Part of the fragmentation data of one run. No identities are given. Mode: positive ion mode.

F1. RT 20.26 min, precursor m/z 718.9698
```text
158.962  177
159.966  35
175.034  895
176.038  74
186.120  34
190.925  31
193.040  51
226.952  309
242.930  93
243.020  107
244.027  42
251.032  64
311.010  999
312.013  91
312.047  30
367.029  39
378.910  62
378.998  39
446.990  51
514.962  55
534.956  35
670.958  35
```

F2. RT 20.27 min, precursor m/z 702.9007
```text
158.964  264
162.050  23
175.035  142
176.042  31
191.010  24
218.919  23
226.952  999
227.953  41
228.958  27
251.037  34
267.001  19
294.940  42
300.974  36
311.010  45
313.006  23
362.929  130
430.912  49
501.276  19
504.936  19
565.278  19
698.965  22
698.996  25
```

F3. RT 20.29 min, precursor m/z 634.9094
```text
103.017  25
158.964  387
175.033  101
176.033  37
191.145  24
226.952  999
227.956  37
230.994  19
247.962  27
260.836  20
262.132  20
265.102  19
283.270  22
354.068  20
362.926  54
383.042  27
420.865  24
430.912  22
433.002  19
434.024  20
489.219  21
633.159  52
```

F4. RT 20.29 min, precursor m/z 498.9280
```text
111.117  60
124.044  64
129.070  65
158.965  999
168.016  71
175.036  397
176.035  83
191.172  55
226.950  832
227.958  81
228.999  99
251.036  55
297.136  74
340.177  53
343.115  62
343.213  63
343.280  52
437.209  61
451.257  153
481.235  59
496.304  58
496.355  63
```

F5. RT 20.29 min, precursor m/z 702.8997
```text
120.090  24
158.964  102
162.028  29
165.999  25
175.036  201
193.046  30
218.923  29
226.951  999
228.961  46
256.074  23
274.016  26
276.978  25
294.940  51
311.004  84
361.833  23
362.928  191
376.981  29
377.263  26
506.405  23
514.985  28
673.522  25
700.577  28
```

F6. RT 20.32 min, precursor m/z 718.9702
```text
123.082  36
157.033  29
174.936  49
175.035  999
176.039  62
177.116  37
223.070  29
226.952  243
242.924  78
243.022  31
293.020  29
311.010  775
311.980  33
312.014  94
327.072  35
383.063  34
393.236  32
395.070  37
403.075  29
546.821  35
566.888  32
647.393  29
```

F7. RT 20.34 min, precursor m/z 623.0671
```text
158.964  83
175.034  343
226.951  251
269.933  69
331.951  82
333.949  133
351.961  119
391.973  67
393.966  216
413.973  101
414.966  109
415.975  178
455.994  207
475.990  199
477.994  455
478.997  74
494.009  82
540.006  999
542.004  69
556.115  69
558.023  360
559.011  73
```

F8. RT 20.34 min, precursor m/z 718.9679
```text
149.136  38
175.034  999
176.037  147
191.010  83
226.954  164
237.219  37
242.932  55
243.017  58
251.037  93
310.915  47
311.009  505
313.050  52
340.985  43
358.998  43
376.984  47
378.898  45
381.289  47
395.066  38
413.190  37
514.964  56
630.895  37
690.103  44
```

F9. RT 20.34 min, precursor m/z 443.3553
```text
125.099  140
159.117  78
164.993  71
168.107  67
175.035  999
199.146  64
217.109  62
223.106  64
226.143  64
226.954  67
279.171  90
280.079  62
280.175  62
280.957  72
298.162  109
309.132  68
310.990  64
312.183  88
351.291  67
382.277  112
397.266  119
441.321  67
```

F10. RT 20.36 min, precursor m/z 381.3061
```text
112.074  101
126.091  140
166.085  64
175.033  800
176.037  132
178.086  85
180.102  189
206.116  89
225.161  187
233.164  69
234.109  462
236.128  118
263.136  120
263.171  74
279.168  142
280.173  64
291.173  889
292.173  153
306.216  63
322.212  106
336.227  999
337.230  207
```

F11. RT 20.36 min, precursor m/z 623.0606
```text
175.031  229
226.950  126
287.946  93
289.943  124
331.960  100
333.951  83
351.966  97
371.971  78
373.960  79
391.982  73
393.970  323
395.967  73
413.975  257
415.976  259
455.988  224
457.981  118
475.994  216
477.988  400
494.000  86
540.005  999
541.016  105
558.017  440
```

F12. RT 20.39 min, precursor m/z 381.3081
```text
112.074  190
126.091  178
166.084  81
175.033  490
176.032  67
178.084  101
178.124  79
180.100  131
206.117  107
225.159  284
234.111  600
235.116  72
235.143  100
236.129  92
263.174  67
279.170  277
291.170  754
292.172  246
320.192  75
322.209  107
336.227  999
337.230  284
```

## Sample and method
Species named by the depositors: Colostethus panamansis
Acquired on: maXis
Medium: R2A broth
Setting: ventral skin
Extract: ethyl acetate
Title: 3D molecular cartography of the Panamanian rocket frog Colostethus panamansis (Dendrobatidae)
